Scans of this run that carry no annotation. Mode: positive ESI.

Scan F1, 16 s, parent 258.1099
{"ions": [[258.111, 241], [184.073, 94], [125.000, 231], [104.107, 1000], [86.096, 173], [60.081, 77]]}

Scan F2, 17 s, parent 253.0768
{"ions": [[207.071, 154], [194.920, 136], [161.029, 1000], [133.035, 417], [115.024, 47], [103.024, 67], [85.013, 61]]}

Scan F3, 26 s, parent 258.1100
{"ions": [[258.110, 267], [184.073, 93], [125.000, 235], [104.107, 1000], [86.096, 170], [60.081, 74]]}

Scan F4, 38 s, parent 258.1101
{"ions": [[258.110, 261], [184.073, 105], [125.000, 229], [104.107, 1000], [86.096, 172], [70.065, 45], [60.081, 82]]}

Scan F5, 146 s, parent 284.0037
{"ions": [[284.004, 1000], [237.998, 941], [236.995, 97], [236.002, 44], [196.972, 141], [195.968, 60], [180.011, 93], [179.007, 48], [178.015, 114], [177.012, 44], [88.986, 44], [60.991, 200], [59.999, 47], [58.995, 208]]}

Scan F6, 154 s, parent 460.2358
{"ions": [[289.180, 998], [159.081, 1000], [130.050, 655], [125.060, 812], [109.065, 1000], [93.070, 731], [91.054, 706], [86.096, 677], [84.044, 793], [81.070, 784], [79.054, 839], [72.081, 771], [67.054, 663], [55.055, 731]]}

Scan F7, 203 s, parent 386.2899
{"ions": [[386.291, 60], [363.274, 247], [345.263, 120], [290.161, 53], [274.165, 80], [267.144, 189], [251.149, 91], [249.133, 118], [194.030, 210], [178.035, 84], [171.014, 1000], [155.019, 245], [153.003, 687], [137.009, 153]]}

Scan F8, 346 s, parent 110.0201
{"ions": [[110.020, 63], [96.009, 50], [90.948, 47], [87.004, 1000], [77.999, 473], [72.937, 92]]}

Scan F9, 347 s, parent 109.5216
{"ions": [[98.014, 65], [96.009, 39], [90.948, 55], [89.008, 37], [87.004, 1000], [77.999, 463], [74.998, 40], [72.937, 76], [65.992, 30]]}

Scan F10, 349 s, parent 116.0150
{"ions": [[92.999, 131], [83.994, 67], [74.938, 62], [70.065, 1000]]}

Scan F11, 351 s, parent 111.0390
{"ions": [[98.961, 41], [97.010, 227], [88.004, 1000], [78.999, 173]]}

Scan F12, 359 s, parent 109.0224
{"ions": [[109.022, 62], [98.013, 151], [95.012, 56], [89.008, 66], [88.952, 58], [86.006, 1000], [77.001, 388], [74.998, 79], [71.940, 53], [70.942, 69], [65.992, 64]]}

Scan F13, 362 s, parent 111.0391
{"ions": [[97.010, 214], [88.004, 1000], [78.999, 133]]}

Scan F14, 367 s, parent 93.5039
{"ions": [[82.014, 52], [80.034, 73], [71.029, 1000], [62.024, 268]]}

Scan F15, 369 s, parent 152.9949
{"ions": [[152.995, 96], [129.979, 97], [128.045, 44], [125.071, 33], [117.959, 56], [112.018, 73], [111.968, 1000], [110.035, 310], [89.002, 153], [88.952, 192], [84.044, 34], [83.049, 47], [70.942, 715]]}

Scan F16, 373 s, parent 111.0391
{"ions": [[97.010, 227], [88.004, 1000], [87.004, 49], [78.999, 136]]}

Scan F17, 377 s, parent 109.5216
{"ions": [[96.009, 47], [90.948, 38], [87.004, 1000], [77.999, 416], [72.937, 64]]}

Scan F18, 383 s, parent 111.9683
{"ions": [[111.968, 83], [98.007, 243], [95.024, 48], [89.002, 1000], [88.952, 91], [88.004, 116], [84.081, 96], [79.997, 98], [70.942, 529], [70.065, 40], [56.050, 43]]}

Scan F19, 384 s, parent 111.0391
{"ions": [[97.010, 240], [88.004, 1000], [87.004, 117], [78.999, 122], [77.999, 63]]}

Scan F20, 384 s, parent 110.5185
{"ions": [[97.010, 60], [96.009, 48], [90.948, 60], [88.004, 267], [87.004, 1000], [78.999, 42], [77.999, 447], [72.937, 65]]}

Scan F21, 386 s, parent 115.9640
{"ions": [[115.964, 38], [74.938, 113], [70.065, 1000]]}

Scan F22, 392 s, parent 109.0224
{"ions": [[95.012, 60], [88.952, 39], [86.006, 1000], [77.001, 359], [74.998, 47], [70.942, 68], [67.935, 39], [67.054, 49]]}

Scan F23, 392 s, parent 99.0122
{"ions": [[97.010, 49], [96.009, 58], [90.948, 183], [88.004, 173], [87.004, 1000], [78.999, 34], [77.999, 512], [72.937, 310], [57.935, 51], [55.935, 50]]}

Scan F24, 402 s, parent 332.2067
{"ions": [[314.084, 1000], [308.899, 372], [296.075, 76], [258.863, 124], [254.890, 76], [252.845, 73], [236.877, 407], [226.894, 103], [218.868, 473], [208.883, 454], [197.891, 70], [180.888, 76], [113.059, 396], [51.940, 73]]}

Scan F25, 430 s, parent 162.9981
{"ions": [[151.018, 82], [145.008, 236], [139.982, 1000], [135.023, 44], [133.008, 165], [116.966, 477], [107.086, 34], [98.956, 169], [97.008, 124], [89.060, 34], [84.960, 47], [80.945, 522], [78.997, 92], [71.049, 90]]}

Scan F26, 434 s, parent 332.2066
{"ions": [[321.821, 31], [314.085, 1000], [308.900, 153], [296.075, 117], [272.075, 134], [236.880, 31], [228.083, 38], [226.068, 73], [218.868, 287], [211.058, 66], [208.883, 49], [143.032, 55], [128.863, 31], [113.060, 161]]}

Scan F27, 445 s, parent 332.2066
{"ions": [[314.085, 1000], [308.901, 139], [296.074, 118], [290.890, 38], [272.075, 120], [258.864, 53], [244.078, 41], [226.069, 50], [218.868, 199], [176.031, 32], [143.032, 35], [113.060, 237]]}

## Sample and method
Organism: Mus musculus
Acquired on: Q Exactive
This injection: time: 12 days post infection; treatment: uninfected control; health: healthy; material: small intestine tissue; method: C8 reverse phase, positive mode, Q Exactive ddMS2; setting: ileum; distance from anus: 10 cm
Study: Mice GIMap Small-Intestine Positive
